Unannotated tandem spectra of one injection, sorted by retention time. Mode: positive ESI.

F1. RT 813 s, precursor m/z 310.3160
Peak m/z & INTENSITY \\
69.073 & 0.193 \\
70.068 & 1.000 \\
79.057 & 0.123 \\
80.055 & 0.211 \\
81.074 & 0.138 \\
84.085 & 0.211 \\
91.062 & 0.255 \\
96.083 & 0.795 \\
100.080 & 0.288 \\
110.096 & 0.204 \\
112.118 & 0.250 \\
124.115 & 0.163 \\
163.145 & 0.121 \\
173.080 & 0.121 \\
240.273 & 0.178 \\
252.273 & 0.242 \\
282.325 & 0.376 \\
292.306 & 0.310 \\
293.309 & 0.226 \\
296.292 & 0.215 \\
308.294 & 0.174 \\
310.318 & 0.820 \\

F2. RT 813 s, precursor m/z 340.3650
Peak m/z & INTENSITY \\
55.059 & 0.082 \\
72.091 & 0.060 \\
74.062 & 0.040 \\
88.078 & 0.389 \\
93.070 & 0.059 \\
93.078 & 0.036 \\
95.085 & 0.045 \\
96.091 & 0.035 \\
97.103 & 0.070 \\
102.095 & 0.436 \\
103.057 & 0.040 \\
109.103 & 0.063 \\
111.122 & 0.060 \\
114.091 & 0.054 \\
116.115 & 0.049 \\
154.161 & 0.038 \\
211.150 & 0.035 \\
219.096 & 0.045 \\
242.257 & 0.040 \\
270.287 & 0.062 \\
299.322 & 0.043 \\
340.364 & 1.000 \\

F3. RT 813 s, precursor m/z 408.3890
Peak m/z & INTENSITY \\
72.049 & 0.056 \\
91.057 & 0.069 \\
95.087 & 0.121 \\
98.008 & 0.116 \\
114.059 & 0.108 \\
119.089 & 0.060 \\
141.984 & 0.122 \\
142.987 & 0.074 \\
143.980 & 0.146 \\
212.205 & 0.193 \\
212.241 & 0.340 \\
213.211 & 0.099 \\
226.961 & 0.062 \\
230.253 & 0.123 \\
240.239 & 1.000 \\
241.237 & 0.179 \\
254.253 & 0.198 \\
296.267 & 0.073 \\
364.348 & 0.060 \\
380.395 & 0.777 \\
381.394 & 0.184 \\
408.392 & 0.178 \\

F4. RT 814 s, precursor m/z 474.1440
Peak m/z & INTENSITY \\
69.037 & 0.035 \\
141.983 & 0.046 \\
183.994 & 0.021 \\
224.965 & 0.023 \\
248.966 & 0.016 \\
266.978 & 0.070 \\
267.971 & 0.015 \\
291.001 & 0.021 \\
292.985 & 0.037 \\
293.980 & 0.025 \\
305.990 & 0.029 \\
306.996 & 0.031 \\
320.005 & 0.039 \\
364.103 & 0.094 \\
365.107 & 0.018 \\
388.100 & 0.054 \\
389.115 & 0.025 \\
390.088 & 0.132 \\
391.087 & 0.025 \\
406.115 & 1.000 \\
407.117 & 0.229 \\
408.112 & 0.127 \\

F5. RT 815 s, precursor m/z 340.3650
Peak m/z & INTENSITY \\
71.090 & 0.038 \\
74.063 & 0.082 \\
77.042 & 0.026 \\
79.059 & 0.038 \\
81.070 & 0.034 \\
83.087 & 0.131 \\
85.069 & 0.026 \\
85.107 & 0.035 \\
88.079 & 0.382 \\
89.076 & 0.058 \\
93.073 & 0.026 \\
95.092 & 0.033 \\
97.109 & 0.052 \\
100.078 & 0.052 \\
102.095 & 0.280 \\
114.094 & 0.025 \\
116.108 & 0.070 \\
130.126 & 0.065 \\
256.269 & 0.033 \\
266.175 & 0.043 \\
284.312 & 0.048 \\
340.363 & 1.000 \\

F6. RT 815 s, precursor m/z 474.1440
Peak m/z & INTENSITY \\
69.036 & 0.033 \\
141.983 & 0.026 \\
165.983 & 0.018 \\
224.966 & 0.038 \\
248.967 & 0.020 \\
252.961 & 0.012 \\
266.978 & 0.057 \\
291.003 & 0.021 \\
292.979 & 0.039 \\
305.988 & 0.031 \\
306.995 & 0.023 \\
320.005 & 0.036 \\
334.014 & 0.014 \\
364.103 & 0.063 \\
365.110 & 0.019 \\
388.102 & 0.067 \\
389.108 & 0.029 \\
390.086 & 0.106 \\
392.097 & 0.013 \\
406.114 & 1.000 \\
407.115 & 0.215 \\
408.113 & 0.104 \\

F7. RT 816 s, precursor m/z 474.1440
Peak m/z & INTENSITY \\
69.037 & 0.017 \\
141.982 & 0.035 \\
183.992 & 0.018 \\
224.965 & 0.026 \\
248.967 & 0.017 \\
266.977 & 0.054 \\
291.004 & 0.013 \\
291.973 & 0.016 \\
292.982 & 0.049 \\
293.984 & 0.020 \\
305.989 & 0.031 \\
306.992 & 0.038 \\
320.004 & 0.017 \\
348.036 & 0.023 \\
364.105 & 0.073 \\
365.099 & 0.013 \\
388.104 & 0.079 \\
390.086 & 0.104 \\
391.087 & 0.022 \\
406.114 & 1.000 \\
407.118 & 0.189 \\
408.113 & 0.109 \\

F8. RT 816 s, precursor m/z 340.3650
Peak m/z & INTENSITY \\
69.072 & 0.036 \\
79.055 & 0.053 \\
81.078 & 0.039 \\
86.065 & 0.045 \\
88.078 & 0.431 \\
89.080 & 0.032 \\
91.064 & 0.030 \\
93.074 & 0.039 \\
95.089 & 0.104 \\
97.069 & 0.039 \\
97.103 & 0.052 \\
100.082 & 0.036 \\
102.096 & 0.205 \\
116.113 & 0.090 \\
130.127 & 0.043 \\
139.121 & 0.038 \\
149.137 & 0.027 \\
157.111 & 0.028 \\
228.236 & 0.027 \\
284.310 & 0.026 \\
296.296 & 0.039 \\
340.363 & 1.000 \\

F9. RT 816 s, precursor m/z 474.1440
Peak m/z & INTENSITY \\
69.036 & 0.028 \\
141.981 & 0.030 \\
165.983 & 0.014 \\
183.990 & 0.028 \\
224.965 & 0.026 \\
252.959 & 0.014 \\
266.978 & 0.065 \\
292.982 & 0.040 \\
293.984 & 0.023 \\
305.988 & 0.047 \\
306.993 & 0.016 \\
319.998 & 0.018 \\
348.032 & 0.014 \\
364.103 & 0.084 \\
388.105 & 0.086 \\
389.105 & 0.025 \\
390.085 & 0.105 \\
392.079 & 0.016 \\
406.114 & 1.000 \\
407.119 & 0.169 \\
408.113 & 0.111 \\
409.117 & 0.017 \\

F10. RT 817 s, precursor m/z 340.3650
Peak m/z & INTENSITY \\
65.045 & 0.038 \\
71.089 & 0.057 \\
73.048 & 0.051 \\
79.059 & 0.048 \\
83.087 & 0.131 \\
85.070 & 0.035 \\
86.066 & 0.053 \\
88.079 & 0.537 \\
95.089 & 0.082 \\
97.070 & 0.044 \\
97.106 & 0.144 \\
102.095 & 0.293 \\
107.090 & 0.041 \\
109.100 & 0.041 \\
121.104 & 0.077 \\
130.126 & 0.055 \\
135.119 & 0.088 \\
152.037 & 0.048 \\
158.155 & 0.061 \\
163.151 & 0.044 \\
244.297 & 0.074 \\
340.362 & 1.000 \\

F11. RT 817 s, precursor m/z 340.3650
Peak m/z & INTENSITY \\
69.072 & 0.042 \\
71.051 & 0.045 \\
71.093 & 0.040 \\
83.084 & 0.038 \\
83.089 & 0.037 \\
83.095 & 0.046 \\
85.105 & 0.044 \\
86.064 & 0.050 \\
88.078 & 0.490 \\
95.088 & 0.101 \\
102.096 & 0.235 \\
111.084 & 0.043 \\
116.109 & 0.118 \\
130.128 & 0.039 \\
149.028 & 0.037 \\
151.867 & 0.047 \\
151.914 & 0.037 \\
172.177 & 0.041 \\
175.114 & 0.047 \\
187.185 & 0.037 \\
243.141 & 0.054 \\
340.363 & 1.000 \\

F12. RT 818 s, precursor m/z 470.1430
Peak m/z & INTENSITY \\
98.009 & 0.032 \\
98.994 & 0.033 \\
103.092 & 0.039 \\
116.058 & 0.060 \\
131.984 & 0.039 \\
172.120 & 0.057 \\
199.939 & 0.039 \\
200.173 & 0.041 \\
248.969 & 0.111 \\
249.039 & 0.052 \\
261.896 & 0.075 \\
266.976 & 0.062 \\
288.247 & 0.038 \\
291.013 & 0.062 \\
326.237 & 0.069 \\
334.019 & 0.064 \\
364.101 & 0.125 \\
388.102 & 0.165 \\
390.081 & 0.144 \\
406.114 & 1.000 \\
426.256 & 0.069 \\
470.143 & 0.306 \\
